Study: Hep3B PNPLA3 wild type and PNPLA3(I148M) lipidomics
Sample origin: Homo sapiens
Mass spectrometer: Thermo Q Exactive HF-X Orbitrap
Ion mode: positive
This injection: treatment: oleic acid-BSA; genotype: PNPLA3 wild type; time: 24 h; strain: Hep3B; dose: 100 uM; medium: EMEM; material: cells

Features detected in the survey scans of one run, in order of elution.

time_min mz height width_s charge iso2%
9.82 339.2892 3.1e6 12 1 -
9.82 848.5448 1.4e6 12 1 -
9.82 816.5742 9.7e5 11 - -
9.82 1574.1009 8.0e5 6 1 -
9.82 838.5571 7.6e5 5 - -
9.82 826.5942 7.6e5 13 - -
9.82 894.6981 6.9e5 4 - -
9.82 676.5265 6.6e5 40 1 -
9.82 902.8147 6.5e5 14 1 -
9.84 1787.1180 6.7e6 5 1 59
9.84 1770.0906 2.2e6 5 1 55
9.84 923.4967 1.9e6 8 1 18
9.84 1792.0728 1.2e6 6 1 60
9.84 1615.0801 1.0e6 8 1 55
9.84 1737.1013 7.8e5 5 1 -
9.84 910.5523 7.4e5 7 - -
9.84 1720.0751 6.6e5 11 - -
9.84 581.3087 6.5e5 6 - -
9.84 630.1193 5.2e5 8 - -
9.84 694.8843 5.0e5 7 - -
9.85 603.2924 7.9e5 6 - -
9.85 1788.6229 5.6e5 5 - -
9.85 704.6256 5.5e5 8 - -
9.87 549.4874 2.6e6 16 - -
9.87 929.5130 1.2e6 10 1 -
9.87 214.4692 8.5e5 5 - -
9.87 743.5406 7.7e5 32 - -
9.87 958.6006 7.2e5 10 1 -
9.87 663.6395 6.0e5 68 - -
9.87 369.3512 5.4e5 23 - -
9.88 878.6211 8.0e5 9 1 -
9.91 734.4967 3.7e6 14 1 13
9.93 928.5912 4.3e6 7 1 20
9.93 651.5346 3.2e6 6 1 12
9.93 911.5648 1.3e6 8 1 20
9.93 720.4955 1.3e6 8 1 24
9.93 814.5352 1.0e6 10 - -
9.93 806.4978 5.6e5 7 - -
9.93 290.2688 5.3e5 28 - -
9.94 933.5456 5.7e5 5 - -
9.96 704.6318 6.8e5 20 - -
9.97 723.6014 2.8e6 20 - -
9.97 719.5703 2.6e6 11 1 -
9.99 714.5056 4.8e6 12 1 -
9.99 769.4978 5.6e5 22 - -
10.00 779.5396 2.3e6 39 - -
10.02 601.5187 5.1e6 6 1 8
10.02 878.5750 4.7e6 7 1 21
10.02 750.5073 4.2e6 7 1 -
10.02 861.5476 1.6e6 7 1 18
10.02 724.6032 1.2e6 23 - -
10.02 659.5164 9.4e5 16 1 -
10.03 832.5110 1.9e6 8 1 -
10.03 883.5293 6.3e5 6 1 -
10.03 782.4938 5.2e5 7 - -
10.05 760.5126 6.9e6 13 1 -
10.06 778.5356 4.8e6 29 - -
10.06 840.5504 5.1e5 15 - -
10.08 818.5691 6.8e6 14 1 15
10.08 715.5744 4.7e6 14 1 10
10.08 722.5693 1.0e6 11 - -
10.09 786.9721 1.1e6 7 1 -
10.09 774.2159 1.1e6 9 - -
10.09 938.5108 6.2e5 10 - -
10.09 799.5307 6.2e5 8 - -
10.09 780.4443 5.4e5 5 - -
10.09 1065.7045 5.1e5 11 1 -
10.11 780.4691 1.7e6 13 1 -
10.11 780.4860 1.4e6 11 1 -
10.11 747.5172 5.0e5 14 - -
10.12 1041.7036 3.6e6 8 1 18
10.12 824.5905 1.8e6 10 1 -
10.12 1006.6677 1.6e6 9 1 24
10.12 1560.0976 5.2e5 10 - -
10.14 836.5439 4.0e6 10 1 14
10.14 1046.6589 3.9e6 9 1 23
10.14 520.5086 2.0e6 8 1 -
10.15 818.5089 1.7e6 13 1 -
10.15 870.5228 6.1e5 14 - -
10.17 835.5873 1.3e6 14 1 -
10.17 524.5038 7.8e5 12 1 -
10.17 914.5740 7.1e5 5 1 -
10.17 897.5464 5.2e5 7 - -
10.17 246.1012 5.2e5 83 - -
10.18 810.5798 1.0e6 21 - -
10.18 846.5272 5.9e5 21 - -
10.18 637.5184 5.6e5 5 - -
10.18 814.5602 5.4e5 12 - -
10.20 850.6045 1.3e6 17 - -
10.21 786.5304 2.6e6 7 1 -
10.21 824.5431 2.3e6 12 1 -
10.21 890.5757 7.6e5 6 1 -
10.21 613.5188 6.7e5 7 1 -
10.21 1518.0523 5.5e5 7 1 -
10.23 570.5469 4.4e6 6 1 10
10.23 847.6022 3.1e6 6 1 11
10.23 597.4877 2.7e6 7 1 -
10.23 842.5889 1.1e6 8 1 -
10.23 1544.0693 1.0e6 12 1 59
10.23 799.9165 9.9e5 10 - -
10.23 813.3055 9.9e5 8 - -
10.23 760.4840 8.8e5 5 1 -
10.23 791.5398 8.0e5 23 - -
10.24 752.5591 1.4e6 18 1 -
10.24 702.5347 1.2e6 73 - -
10.24 851.6100 8.9e5 13 - -
10.24 756.4907 6.4e5 8 - -
10.24 731.6661 5.8e5 13 - -
10.24 676.4906 5.2e5 11 - -
10.24 734.5681 5.1e5 21 - -
10.26 844.5260 1.6e6 14 1 -
10.26 806.6399 1.3e6 13 - -
10.27 707.6058 4.4e6 17 1 14
10.27 386.3415 6.4e5 14 - -
10.27 1502.0219 5.9e5 6 1 -
10.29 721.5478 1.1e6 23 - -
10.30 601.5188 3.8e6 8 1 -
10.30 664.5270 3.4e6 17 1 12
10.30 861.5473 1.2e6 6 1 -
10.30 731.6855 6.9e5 15 - -
10.30 808.4851 6.8e5 6 - -
10.32 878.5748 3.1e6 6 1 19
10.32 749.5330 1.4e6 8 1 -
10.32 1050.6940 1.3e6 12 1 -
10.32 723.5739 6.6e5 14 - -
10.32 574.4467 5.5e5 8 - -
10.33 623.5031 6.1e6 8 1 -
10.33 786.5009 5.4e6 7 1 -
10.33 313.2735 3.1e6 8 1 -
10.33 1528.0376 2.5e6 6 1 45
10.33 766.5581 2.0e6 6 1 -
10.33 1520.0673 7.2e5 9 1 -
10.33 758.3809 5.4e5 7 - -
10.33 771.5160 5.4e5 7 - -
10.35 1570.0842 1.2e6 7 1 52
10.35 1539.0638 7.0e5 10 1 58
10.35 728.6745 6.5e5 14 - -
10.35 770.7393 5.4e5 8 - -
10.38 902.5750 7.0e6 6 1 -
10.38 532.4700 2.9e6 8 1 -
10.38 510.4879 2.7e6 8 1 -
10.38 848.5433 7.6e5 11 - -
10.39 625.5189 5.2e6 6 1 -
10.39 822.5274 3.7e6 8 1 -
10.39 492.4772 3.4e6 8 1 -
10.39 885.5484 2.2e6 6 1 -
10.39 743.6758 1.0e6 16 - -
10.39 907.5315 8.6e5 7 1 -
10.39 758.6769 7.2e5 15 - -
10.39 840.5538 6.0e5 8 - -
10.39 282.2788 5.5e5 11 - -
10.39 709.5563 5.0e5 16 - -
10.41 729.6611 5.5e6 17 1 -
10.41 726.5065 2.5e6 8 1 -
10.41 727.6706 1.2e6 14 - -
10.41 384.3256 9.6e5 16 1 -
10.41 744.6986 8.5e5 13 1 -
10.41 702.5065 8.2e5 20 - -
10.42 862.6249 3.2e6 9 1 18
10.42 866.5753 9.8e5 7 1 -
10.42 589.5186 9.6e5 8 1 -
10.42 738.5452 5.2e5 10 - -
10.44 887.5634 4.2e6 7 1 20
10.44 755.5566 3.4e6 11 - -
10.44 882.6007 1.9e6 12 1 57
10.44 909.5451 1.5e6 6 1 -
10.44 816.5495 1.4e6 11 1 -
10.44 849.5486 7.9e5 7 1 -
10.45 651.5347 1.4e6 6 1 -
10.45 691.5744 9.7e5 11 1 -
10.45 647.6452 8.2e5 12 1 -
10.47 928.5909 2.3e6 7 1 -
10.48 734.5676 1.1e6 10 1 -
10.48 858.5985 8.3e5 7 - -
10.50 797.5307 5.1e6 9 1 16
10.50 690.5414 1.5e6 13 - -
10.50 748.5110 1.1e6 15 - -
10.50 813.4976 8.6e5 8 - -
10.50 836.5916 5.7e5 10 - -
10.50 772.5501 5.3e5 13 - -
10.50 1520.0875 5.1e5 4 - -
10.51 786.5282 3.3e6 13 - -
10.51 603.5337 1.3e6 8 1 -
10.51 740.5586 9.2e5 14 - -
10.51 1567.1164 7.9e5 5 1 -
10.53 613.5190 6.7e6 6 1 13
10.53 1478.1157 3.9e6 6 1 53
10.53 873.5499 2.9e6 6 1 -
10.53 917.5954 9.9e5 4 - -
10.54 1500.0971 1.2e6 5 - -
10.54 639.5332 1.2e6 7 - -
10.54 1576.1169 7.7e5 4 - -
10.57 741.5287 5.7e6 13 1 12
10.57 787.5275 2.5e6 13 - -
10.57 703.4599 2.3e6 11 - -
10.57 1459.1210 1.8e6 9 1 -
10.57 750.5648 1.7e6 13 - -
10.57 703.2168 1.6e6 5 - -
10.57 1076.8413 1.6e6 9 2 -
10.57 793.5434 9.7e5 4 - -
10.57 715.0601 9.5e5 4 - -
10.57 1456.0920 7.8e5 6 - -
10.57 710.5836 6.7e5 4 - -
10.58 1428.1237 5.1e6 8 1 44
10.58 707.5835 3.7e6 11 - -
10.58 703.6669 3.5e6 11 - -
10.58 722.5462 2.3e6 11 2 -
10.58 916.5898 1.9e6 11 - -
10.58 1065.8490 1.8e6 4 2 -
10.58 391.7773 1.3e6 11 2 -
10.58 1073.8320 1.1e6 6 2 -
10.60 703.4401 1.8e6 12 - -
10.60 1467.1029 1.6e6 8 1 82
10.60 1433.1043 1.3e6 8 - -
10.60 703.2499 1.3e6 6 - -
10.60 1417.6329 9.2e5 5 2 -
10.61 698.1471 6.3e6 4 1 -
10.61 709.0655 6.1e6 4 - -
10.61 710.0802 2.6e6 4 - -
10.61 703.6889 2.1e6 13 - -
10.61 1485.1335 1.1e6 7 1 -
10.63 742.5621 6.8e6 7 1 -
10.63 1445.1267 4.4e6 7 1 53
10.63 214.4700 1.9e6 19 - -
10.64 518.4929 6.1e6 7 1 -
10.64 536.5040 5.6e6 5 1 -
10.64 376.3951 4.3e6 4 - -
10.64 685.5673 3.7e6 10 1 -
10.64 569.5416 3.3e6 8 - -
10.66 667.6141 6.1e6 10 1 13
10.66 812.5439 6.0e6 7 1 15
10.66 661.5288 4.0e6 4 1 -
10.66 702.6519 3.6e6 11 - -
10.66 776.5807 3.4e6 11 1 -
10.66 729.6610 2.9e6 4 1 -
10.66 836.5446 2.6e6 6 1 -
10.66 704.9203 1.0e6 11 - -
10.66 756.5944 9.0e5 11 - -
10.66 666.6019 8.2e5 9 - -
10.66 563.5044 8.1e5 6 - -
10.67 745.6549 2.6e6 5 - -
10.67 850.6049 1.7e6 7 - -
10.67 558.4853 1.5e6 7 - -
10.67 800.9050 1.5e6 9 - -
10.67 821.5867 1.2e6 19 - -
10.67 438.3785 7.4e5 6 - -
10.69 665.6556 6.0e6 10 1 -
10.69 844.5254 3.8e6 7 1 -
10.69 799.9139 2.7e6 12 - -
10.69 908.6158 2.0e6 10 1 -
10.69 274.2738 1.9e6 12 - -
10.69 723.6005 1.7e6 12 - -
10.69 1535.1534 1.1e6 7 - -
10.69 201.6438 1.1e6 11 - -
10.69 1550.1186 8.8e5 6 - -
10.69 201.8943 7.0e5 8 - -
10.70 813.3102 2.5e6 8 1 -
10.70 1562.1147 1.5e6 7 1 -
10.70 1588.1315 1.5e6 4 - -
10.70 201.6385 9.1e5 11 - -
10.72 1638.1459 3.4e6 10 1 70
10.72 1409.1039 3.3e6 8 1 52
10.72 709.5828 1.8e6 15 - -
10.73 806.6395 3.7e6 9 1 -
10.73 798.5283 2.5e6 12 1 -
10.73 1544.2095 1.1e6 4 - -
10.73 766.5708 9.8e5 7 - -
10.73 716.5551 8.7e5 11 - -
10.75 706.5946 4.6e6 10 - -
10.76 737.6400 6.6e6 11 - -
10.76 760.6287 5.8e6 9 1 -
10.76 1488.0994 1.8e6 4 - -
10.76 1641.1545 9.3e5 8 - -
10.78 707.5991 3.5e6 10 1 -
10.78 858.5993 1.9e6 14 1 -
10.78 706.1990 1.2e6 12 - -
10.78 712.5457 1.0e6 5 - -
10.78 1444.1789 9.9e5 7 - -
10.79 712.0583 4.6e6 9 - -
10.79 701.0807 4.3e6 9 - -
10.79 722.5520 2.9e6 7 1 -
10.79 839.6509 2.3e6 9 - -
10.79 707.4688 2.3e6 12 - -
10.79 825.6068 2.1e6 8 - -
10.79 713.0745 1.9e6 11 - -
10.81 1665.1656 2.3e6 6 - -
10.81 1570.0827 2.2e6 7 1 -
10.81 702.0726 2.0e6 10 - -
10.81 1462.0840 9.1e5 7 - -
10.82 744.4952 3.4e6 10 1 -
10.82 870.5413 1.8e6 6 - -
10.82 482.4054 7.9e5 4 - -
10.84 1564.1319 4.8e6 10 - -
10.84 758.3811 1.6e6 5 - -
10.84 227.0701 1.1e6 20 - -
10.84 1489.1004 1.0e6 5 - -
10.85 1596.1008 6.7e6 5 1 47
10.85 706.4651 5.2e6 12 - -
10.85 786.5026 4.7e6 8 1 -
10.85 601.5194 2.8e6 4 - -
10.85 706.4443 2.1e6 11 - -
10.85 770.7369 1.3e6 5 - -
10.85 751.5719 1.2e6 5 - -
10.85 208.1426 1.1e6 8 - -
10.87 682.5605 5.6e6 6 1 -
10.87 714.5062 2.2e6 11 - -
10.87 878.5741 2.1e6 4 - -
10.87 520.5088 2.0e6 4 - -
10.87 1468.0980 1.6e6 4 - -
10.87 706.8945 1.4e6 9 - -
10.87 1518.0489 9.2e5 4 - -
10.87 556.4410 8.1e5 12 - -
10.88 1494.1092 1.6e6 6 - -
10.88 1441.0942 1.4e6 11 - -
10.88 512.4152 9.3e5 7 - -
10.90 1622.1168 2.8e6 9 1 70
10.90 732.4313 1.9e6 6 - -
10.91 1546.0785 1.6e6 12 - -
10.91 584.4714 1.2e6 6 - -
10.92 731.5964 6.3e6 12 - -
10.92 930.6017 3.6e6 10 1 -
10.92 784.0804 3.1e6 8 1 -
10.92 798.0900 1.7e6 6 - -
10.92 658.5083 9.0e5 6 - -
10.94 812.5179 7.7e6 10 - -
10.94 664.4914 3.8e6 8 1 -
10.94 653.5475 2.8e6 7 - -
10.95 887.5640 2.7e6 6 1 -
10.95 1544.0645 1.7e6 6 - -
10.95 1678.0971 1.6e6 4 - -
10.97 627.5346 7.2e6 6 1 -
10.97 739.5962 1.5e6 7 - -
10.97 1602.0510 1.4e6 4 - -
10.97 732.9020 1.4e6 7 - -
10.98 726.7952 4.7e6 18 - -
10.98 813.5204 3.9e6 11 - -
10.98 797.0732 3.0e6 8 - -
10.98 1701.0953 2.9e6 3 1 56
10.98 1917.8552 8.7e5 5 - -
11.00 911.5650 5.1e6 5 1 -
11.01 1548.1011 7.6e6 6 1 55
11.01 858.6007 1.4e6 7 - -
11.01 781.0210 8.0e5 6 - -
11.03 1572.1002 4.8e6 7 1 72
11.03 732.7176 1.7e6 17 - -
11.03 1644.1143 1.5e6 5 - -
11.04 732.6529 3.6e6 18 - -
11.04 214.4644 3.3e6 8 - -
11.04 692.5131 3.3e6 11 - -
11.04 732.9227 2.1e6 3 - -
11.06 732.4543 3.8e6 10 - -
11.06 1489.0994 2.0e6 6 - -
11.06 1486.0790 1.4e6 7 - -
11.07 678.5436 5.0e6 9 1 -
11.07 717.5892 4.3e6 11 1 -
11.07 783.4876 2.5e6 6 - -
11.07 776.5828 1.2e6 11 - -
11.08 726.7872 7.0e6 5 1 -
11.08 738.3815 6.7e6 17 - -
11.08 1564.1304 6.2e6 8 1 -
11.08 776.2080 3.6e6 6 - -
11.08 789.0100 3.5e6 8 - -
11.08 739.3995 3.2e6 5 - -
11.08 884.6153 2.2e6 9 1 -
11.08 778.5373 1.9e6 10 - -
11.10 854.5756 7.7e6 6 1 -
11.10 804.5508 7.5e6 10 1 -
11.10 1423.0580 2.3e6 10 - -
11.10 1488.0967 1.8e6 11 - -
11.10 550.4916 1.5e6 11 - -
11.10 1526.6114 1.0e6 4 2 -
11.12 732.4322 2.9e6 8 2 -
11.12 770.5084 2.3e6 15 - -
11.12 658.5090 1.2e6 10 - -
11.13 302.7914 1.4e6 33 - -
11.14 830.5680 5.0e6 12 1 -
11.14 549.4876 2.8e6 22 - -
11.14 1448.0693 2.2e6 14 1 -
11.16 862.5589 6.5e6 7 - -
11.16 1590.1485 5.1e6 11 1 59
11.16 808.5138 2.9e6 11 - -
11.17 736.5117 5.2e6 11 1 -
11.17 1493.1238 3.0e6 16 - -
11.17 1644.1221 2.2e6 7 - -
11.17 1570.0941 1.9e6 12 - -
11.17 202.1474 1.4e6 10 - -
11.17 202.3935 8.6e5 5 - -
11.19 1595.1096 6.4e6 7 1 31
11.19 651.5347 5.0e6 8 1 -
11.19 762.5804 4.5e6 22 - -
11.19 1616.1625 4.0e6 9 1 47
11.19 1621.1247 3.0e6 11 1 79
11.19 1671.1423 2.4e6 6 1 -
11.19 885.5463 2.4e6 7 - -
11.19 858.5278 1.6e6 5 - -
11.19 758.1896 1.5e6 8 - -
11.19 816.5525 1.3e6 6 1 -
11.20 1472.0684 5.2e6 10 1 84
11.20 1699.0996 2.0e6 4 - -
11.20 719.5334 1.5e6 12 - -
